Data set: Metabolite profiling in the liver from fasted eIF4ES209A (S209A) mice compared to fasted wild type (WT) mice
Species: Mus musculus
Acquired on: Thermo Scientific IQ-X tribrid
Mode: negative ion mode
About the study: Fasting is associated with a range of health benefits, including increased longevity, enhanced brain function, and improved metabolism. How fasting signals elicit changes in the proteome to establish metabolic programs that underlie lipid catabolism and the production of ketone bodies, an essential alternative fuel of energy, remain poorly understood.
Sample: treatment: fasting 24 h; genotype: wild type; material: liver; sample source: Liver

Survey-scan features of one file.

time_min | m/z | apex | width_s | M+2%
3.12 | 156.067 | 4.6e4 | 13 | -
3.12 | 130.087 | 4.3e4 | 16 | -
3.12 | 92.022 | 3.9e4 | 18 | -
3.12 | 185.046 | 3.9e4 | 16 | -
3.12 | 212.075 | 3.7e4 | 15 | -
3.12 | 819.558 | 3.6e4 | 18 | -
3.12 | 155.035 | 3.5e4 | 19 | -
3.12 | 270.073 | 3.5e4 | 10 | -
3.12 | 209.091 | 3.3e4 | 12 | -
3.12 | 303.233 | 3.2e4 | 16 | -
3.12 | 157.087 | 3.0e4 | 16 | -
3.12 | 398.197 | 3.0e4 | 10 | -
3.12 | 327.233 | 2.8e4 | 13 | -
3.12 | 219.044 | 2.7e4 | 15 | -
3.12 | 111.000 | 2.7e4 | 19 | -
3.12 | 219.175 | 2.7e4 | 13 | -
3.12 | 308.187 | 2.7e4 | 18 | -
3.12 | 199.170 | 2.7e4 | 15 | -
3.12 | 170.082 | 2.6e4 | 10 | -
3.12 | 394.093 | 2.5e4 | 9 | -
3.12 | 136.943 | 2.4e4 | 15 | -
3.12 | 328.155 | 2.3e4 | 12 | -
3.12 | 270.101 | 2.1e4 | 16 | -
3.12 | 171.052 | 2.0e4 | 15 | -
3.12 | 205.867 | 1.9e4 | 13 | -
3.12 | 83.014 | 1.9e4 | 19 | -
3.12 | 143.119 | 1.8e4 | 10 | -
3.12 | 94.030 | 1.8e4 | 13 | -
3.12 | 418.187 | 1.8e4 | 19 | -
3.12 | 557.328 | 1.7e4 | 13 | -
3.12 | 109.041 | 1.7e4 | 18 | -
3.12 | 377.588 | 1.7e4 | 9 | -
3.12 | 537.706 | 1.6e4 | 9 | -
3.12 | 231.042 | 1.5e4 | 15 | -
3.12 | 118.051 | 1.5e4 | 38 | -
3.12 | 225.088 | 1.4e4 | 20 | -
3.12 | 178.054 | 1.4e4 | 38 | -
3.12 | 525.271 | 1.4e4 | 12 | -
3.12 | 266.103 | 1.4e4 | 13 | -
3.12 | 155.071 | 1.3e4 | 23 | -
3.12 | 206.155 | 1.3e4 | 13 | -
3.12 | 109.004 | 1.3e4 | 16 | -
3.12 | 179.989 | 1.2e4 | 16 | -
3.12 | 211.109 | 1.2e4 | 18 | -
3.14 | 210.088 | 8.2e4 | 15 | 16
3.14 | 306.077 | 7.8e4 | 18 | -
3.14 | 224.166 | 7.4e4 | 18 | -
3.14 | 154.087 | 7.2e4 | 18 | -
3.14 | 205.160 | 6.3e4 | 15 | -
3.14 | 100.040 | 5.3e4 | 13 | -
3.14 | 167.017 | 5.1e4 | 7 | -
3.14 | 356.029 | 3.8e4 | 10 | -
3.14 | 221.030 | 2.9e4 | 10 | -
3.14 | 146.028 | 2.7e4 | 13 | -
3.14 | 165.056 | 2.6e4 | 19 | -
3.14 | 112.017 | 2.4e4 | 6 | -
3.14 | 84.009 | 2.0e4 | 15 | -
3.14 | 185.112 | 1.6e4 | 15 | -
3.14 | 167.071 | 1.5e4 | 16 | -
3.14 | 210.150 | 1.5e4 | 19 | -
3.14 | 185.057 | 1.4e4 | 10 | -
3.14 | 766.538 | 1.4e4 | 13 | -
3.14 | 282.252 | 1.4e4 | 16 | -
3.14 | 103.015 | 1.3e4 | 18 | -
3.14 | 88.004 | 1.3e4 | 23 | -
3.14 | 382.129 | 1.3e4 | 6 | -
3.14 | 130.033 | 1.2e4 | 15 | -
3.17 | 300.652 | 1.8e5 | 15 | -
3.17 | 377.106 | 1.5e5 | 10 | -
3.17 | 91.030 | 1.5e5 | 39 | -
3.17 | 460.176 | 9.5e4 | 19 | -
3.17 | 80.965 | 9.3e4 | 19 | -
3.17 | 290.063 | 7.8e4 | 7 | -
3.17 | 79.957 | 6.1e4 | 13 | -
3.17 | 188.000 | 5.1e4 | 10 | -
3.17 | 96.009 | 4.6e4 | 36 | -
3.17 | 333.043 | 4.0e4 | 7 | -
3.17 | 277.119 | 3.6e4 | 13 | -
3.17 | 346.056 | 3.5e4 | 18 | -
3.17 | 179.056 | 3.4e4 | 16 | -
3.17 | 343.130 | 3.4e4 | 13 | -
3.17 | 251.088 | 3.3e4 | 9 | -
3.17 | 251.104 | 2.9e4 | 15 | -
3.17 | 162.982 | 2.6e4 | 15 | -
3.17 | 106.981 | 2.5e4 | 12 | -
3.17 | 322.108 | 2.1e4 | 7 | -
3.17 | 124.040 | 2.1e4 | 35 | -
3.17 | 427.172 | 2.1e4 | 15 | -
3.17 | 399.144 | 2.0e4 | 13 | -
3.17 | 254.140 | 1.9e4 | 12 | -
3.17 | 118.993 | 1.9e4 | 18 | -
3.17 | 370.999 | 1.9e4 | 9 | -
3.17 | 182.989 | 1.8e4 | 16 | -
3.17 | 278.099 | 1.8e4 | 10 | -
3.17 | 95.980 | 1.7e4 | 19 | -
3.17 | 223.018 | 1.5e4 | 12 | -
3.17 | 179.071 | 1.4e4 | 22 | -
3.17 | 306.171 | 1.4e4 | 19 | -
3.19 | 115.004 | 2.0e5 | 7 | -
3.19 | 250.995 | 9.9e4 | 10 | -
3.19 | 194.049 | 9.7e4 | 9 | -
3.19 | 236.005 | 9.6e4 | 10 | -
3.19 | 215.838 | 9.1e4 | 9 | -
3.19 | 355.025 | 5.6e4 | 10 | -
3.19 | 71.014 | 5.0e4 | 10 | -
3.19 | 147.066 | 4.9e4 | 13 | -
3.19 | 295.115 | 4.1e4 | 10 | -
3.19 | 281.089 | 4.1e4 | 10 | -
3.19 | 217.836 | 3.7e4 | 9 | -
3.19 | 161.914 | 3.2e4 | 7 | -
3.19 | 124.007 | 2.1e4 | 16 | -
3.19 | 224.803 | 1.9e4 | 6 | -
3.19 | 266.969 | 1.8e4 | 9 | -
3.19 | 335.171 | 1.5e4 | 12 | -
3.19 | 296.231 | 1.4e4 | 16 | -
3.19 | 96.977 | 1.3e4 | 13 | -
3.19 | 226.801 | 1.2e4 | 6 | -
3.22 | 602.312 | 1.6e5 | 25 | -
3.22 | 101.061 | 1.4e5 | 15 | -
3.22 | 273.076 | 1.3e5 | 9 | -
3.22 | 146.966 | 1.1e5 | 9 | -
3.22 | 142.051 | 7.7e4 | 19 | -
3.22 | 167.017 | 5.0e4 | 6 | -
3.22 | 316.739 | 4.1e4 | 6 | -
3.22 | 148.007 | 2.9e4 | 12 | -
3.22 | 231.099 | 2.7e4 | 15 | -
3.22 | 516.202 | 1.5e4 | 19 | -
3.22 | 394.154 | 1.3e4 | 13 | -
3.24 | 173.093 | 1.3e5 | 12 | -
3.24 | 186.077 | 3.9e4 | 21 | -
3.24 | 385.128 | 3.6e4 | 9 | -
3.24 | 227.129 | 2.7e4 | 13 | -
3.24 | 113.061 | 2.6e4 | 19 | -
3.24 | 272.096 | 1.9e4 | 12 | -
3.27 | 145.051 | 4.9e4 | 12 | -
3.27 | 284.089 | 1.8e4 | 9 | -
3.27 | 263.023 | 1.5e4 | 10 | -
3.27 | 113.989 | 1.3e4 | 25 | -
3.29 | 146.082 | 2.9e4 | 10 | -
3.29 | 122.025 | 2.7e4 | 19 | -
3.29 | 257.078 | 2.4e4 | 9 | -
3.29 | 303.081 | 1.6e4 | 9 | -
3.29 | 240.602 | 1.4e4 | 10 | -
3.29 | 337.150 | 1.3e4 | 16 | -
3.32 | 429.191 | 4.8e4 | 15 | -
3.32 | 158.046 | 4.0e4 | 12 | -
3.32 | 219.087 | 3.0e4 | 18 | -
3.32 | 103.317 | 2.2e4 | 12 | -
3.32 | 318.028 | 2.1e4 | 16 | -
3.32 | 102.764 | 2.1e4 | 12 | -
3.34 | 215.073 | 1.4e5 | 9 | -
3.34 | 437.214 | 8.9e4 | 10 | -
3.34 | 190.018 | 8.2e4 | 15 | -
3.34 | 112.040 | 6.8e4 | 44 | -
3.34 | 214.077 | 3.4e4 | 10 | -
3.34 | 220.108 | 3.4e4 | 15 | -
3.34 | 240.086 | 2.5e4 | 16 | -
3.34 | 459.196 | 1.5e4 | 10 | -
3.34 | 254.080 | 1.4e4 | 6 | -
3.34 | 445.200 | 1.2e4 | 13 | -
3.36 | 330.136 | 1.4e4 | 9 | -
3.39 | 103.047 | 2.5e4 | 13 | -
3.42 | 196.028 | 1.3e5 | 15 | -
3.42 | 314.128 | 1.6e4 | 13 | -
3.44 | 103.027 | 1.3e4 | 13 | -
3.47 | 201.058 | 2.0e5 | 9 | -
3.47 | 200.061 | 5.2e4 | 9 | -
3.47 | 316.121 | 1.3e4 | 9 | -
3.49 | 251.078 | 2.0e4 | 10 | -
3.51 | 267.073 | 1.5e4 | 13 | -
3.54 | 169.062 | 3.4e4 | 16 | -
3.54 | 190.072 | 2.2e4 | 21 | -
3.56 | 238.087 | 4.5e4 | 13 | -
3.56 | 263.041 | 1.9e4 | 15 | -
3.59 | 89.030 | 1.1e5 | 10 | 32
3.59 | 89.014 | 2.4e4 | 15 | -
3.59 | 89.036 | 2.1e4 | 15 | -
3.64 | 71.014 | 1.7e5 | 9 | -
3.64 | 186.045 | 1.7e5 | 12 | 33
3.64 | 300.112 | 4.9e4 | 12 | -
3.64 | 89.246 | 3.7e4 | 7 | -
3.64 | 88.803 | 3.1e4 | 9 | -
3.64 | 460.150 | 1.5e4 | 12 | -
3.64 | 281.114 | 1.5e4 | 19 | -
3.64 | 204.033 | 1.4e4 | 16 | -
3.64 | 279.068 | 1.3e4 | 12 | -
3.69 | 129.019 | 1.1e5 | 16 | -
3.69 | 487.237 | 9.4e4 | 9 | -
3.69 | 243.115 | 8.0e4 | 7 | -
3.69 | 142.051 | 5.1e4 | 9 | -
3.69 | 481.208 | 3.5e4 | 15 | -
3.69 | 154.026 | 3.2e4 | 10 | -
3.69 | 408.119 | 2.8e4 | 7 | -
3.69 | 198.029 | 1.7e4 | 10 | -
3.71 | 255.089 | 1.6e5 | 15 | -
3.71 | 165.005 | 2.7e4 | 10 | -
3.71 | 204.088 | 1.2e4 | 9 | -
3.74 | 240.100 | 4.9e4 | 12 | -
3.74 | 604.327 | 2.2e4 | 15 | -
3.76 | 253.131 | 1.3e5 | 9 | -
